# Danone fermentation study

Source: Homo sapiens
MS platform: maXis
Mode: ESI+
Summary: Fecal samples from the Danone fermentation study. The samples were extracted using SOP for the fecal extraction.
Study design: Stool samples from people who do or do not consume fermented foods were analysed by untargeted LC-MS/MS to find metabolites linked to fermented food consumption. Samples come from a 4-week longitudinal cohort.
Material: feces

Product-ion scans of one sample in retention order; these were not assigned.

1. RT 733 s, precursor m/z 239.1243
mz,intensity
105.0345,34
117.0898,15
135.8918,6
163.0745,100
164.0813,14
178.9474,6
188.9235,11
206.9378,6
209.0318,6
216.9079,6

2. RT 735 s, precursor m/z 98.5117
mz,intensity
87.0046,100
95.0128,37
96.0080,79

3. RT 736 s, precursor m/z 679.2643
mz,intensity
337.0184,6
337.1039,67
338.1066,11
365.1384,100
366.1136,11
366.1389,21
368.1512,5
597.9362,7
606.5339,6
611.7211,7

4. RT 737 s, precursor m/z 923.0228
mz,intensity
229.9240,6
247.9318,12
321.9305,10
453.9502,10
565.9647,21
677.9773,38
678.9716,7
789.9908,59
790.9916,9
923.0132,100

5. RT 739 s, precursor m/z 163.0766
mz,intensity
85.0266,5
87.0442,6
105.0342,46
106.0454,8
117.9793,11
139.9855,4
153.0436,8
154.9889,5
163.0753,100

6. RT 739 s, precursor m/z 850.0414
mz,intensity
247.9346,4
338.9326,5
543.9557,5
675.9801,12
696.9952,5
734.6143,5
808.0002,100
809.0141,18
809.9881,6
850.0461,36

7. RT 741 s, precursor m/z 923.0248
mz,intensity
245.9381,11
247.9319,23
250.9124,9
321.9292,20
453.9454,10
565.9653,23
677.9766,49
789.9891,59
790.9922,11
923.0131,100

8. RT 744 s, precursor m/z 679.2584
mz,intensity
243.1033,7
337.0426,5
337.1067,52
338.1080,16
365.1347,100
366.1395,23
522.9787,5
578.4276,6
598.5117,5
626.7982,5

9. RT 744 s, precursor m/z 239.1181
mz,intensity
95.0850,8
105.0345,25
139.0419,6
150.9884,10
160.9376,11
163.0754,100
164.0822,15
177.0256,6
209.9286,8
233.9297,7

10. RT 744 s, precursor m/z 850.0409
mz,intensity
243.9318,7
245.9375,5
675.9733,14
693.9946,4
695.9969,7
807.9033,5
808.0009,100
809.0129,17
810.0041,6
850.0499,35

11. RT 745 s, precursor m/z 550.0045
mz,intensity
133.9681,14
233.0828,17
337.1050,100
338.1096,32
403.0852,6
526.9954,46
527.4923,16
527.9863,8
536.9944,10
540.4908,7

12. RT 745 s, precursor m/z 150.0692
mz,intensity
95.0452,7
103.0548,4
104.9901,9
105.0332,100
106.0378,16
117.0059,8
122.0170,6
125.9981,6
150.0657,52

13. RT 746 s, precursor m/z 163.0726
mz,intensity
105.0339,65
106.0361,10
118.9977,6
139.9852,4
160.0753,6
163.0745,100

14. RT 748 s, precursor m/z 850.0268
mz,intensity
228.9451,4
319.9356,7
563.9726,4
655.9775,7
675.9830,11
693.9844,4
695.9955,4
807.8860,6
808.0025,100
808.9995,25

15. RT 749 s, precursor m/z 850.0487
mz,intensity
173.9935,5
245.9474,6
319.9311,5
359.9417,6
523.9464,4
675.9830,17
697.8020,8
808.0007,100
809.0048,18
850.0463,36

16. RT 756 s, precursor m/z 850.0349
mz,intensity
164.9584,5
227.9245,5
319.9294,7
543.9590,5
563.0311,5
655.9852,11
675.9780,5
693.9824,5
807.9995,100
809.0046,20

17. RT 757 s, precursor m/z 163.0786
mz,intensity
87.0419,3
105.0333,63
106.0308,3
106.9087,4
116.9691,2
122.0384,4
133.0281,4
139.9800,11
163.0751,100

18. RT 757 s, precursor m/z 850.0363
mz,intensity
175.9855,5
245.9404,7
339.9384,8
563.9631,6
675.9887,10
807.9977,100
808.8544,5
809.0076,11
810.0072,6
850.0417,24

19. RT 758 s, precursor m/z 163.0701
mz,intensity
96.9119,7
105.0327,100
117.9767,6
119.0180,7
122.9961,9
139.9827,5
145.0073,9

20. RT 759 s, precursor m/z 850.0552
mz,intensity
319.9305,4
348.9730,4
451.9597,5
469.9604,4
543.9590,8
563.9547,5
675.9767,10
808.0021,100
809.0042,20
850.0455,27

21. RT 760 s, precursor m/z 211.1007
mz,intensity
84.9637,4
95.0711,3
105.0325,34
133.1046,3
146.9751,4
149.0587,100
150.0645,19
162.0023,2
178.9994,3
183.0198,3

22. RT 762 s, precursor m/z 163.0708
mz,intensity
77.0336,11
105.0330,100
116.9679,11
117.1020,8
117.9779,10
121.0310,15
127.0721,8
139.9822,9

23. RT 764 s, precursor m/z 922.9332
mz,intensity
247.9323,20
321.9307,23
341.9369,12
433.9431,13
453.9496,12
565.9630,39
677.9772,73
678.9778,13
789.9877,100
790.9922,13

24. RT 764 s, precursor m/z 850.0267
mz,intensity
246.9230,4
248.9154,5
266.9261,4
359.9497,8
523.9609,4
675.9758,9
695.9994,7
807.9080,4
807.9987,100
809.0090,15

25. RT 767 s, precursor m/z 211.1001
mz,intensity
105.0337,48
149.0592,100
150.0619,11
170.9090,3
175.0090,3
175.1002,4
185.1022,4
188.9225,5
193.1562,3
209.0725,4

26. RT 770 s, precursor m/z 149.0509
mz,intensity
88.0514,5
95.0499,3
105.0331,100
107.0713,5
109.0667,5
116.9691,4
122.0152,3
131.9729,3
140.9464,4
141.9346,3

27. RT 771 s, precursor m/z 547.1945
mz,intensity
115.9599,3
133.9671,4
151.9805,4
233.0784,12
337.1052,100
338.1099,26
339.1098,3
526.9269,2
526.9886,10
536.9831,2

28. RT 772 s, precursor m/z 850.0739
mz,intensity
245.9428,4
563.9578,4
655.9765,6
675.9806,16
693.9841,5
730.1758,4
731.0025,4
807.9997,100
809.0026,26
819.8220,4

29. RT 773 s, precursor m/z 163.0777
mz,intensity
85.0284,6
105.0337,100
106.0363,9
145.9532,6
163.0750,89

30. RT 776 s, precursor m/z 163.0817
mz,intensity
105.0316,100
106.0359,29
110.0150,17
118.0667,12
134.9555,13
143.9489,20
146.0787,19
160.1872,12
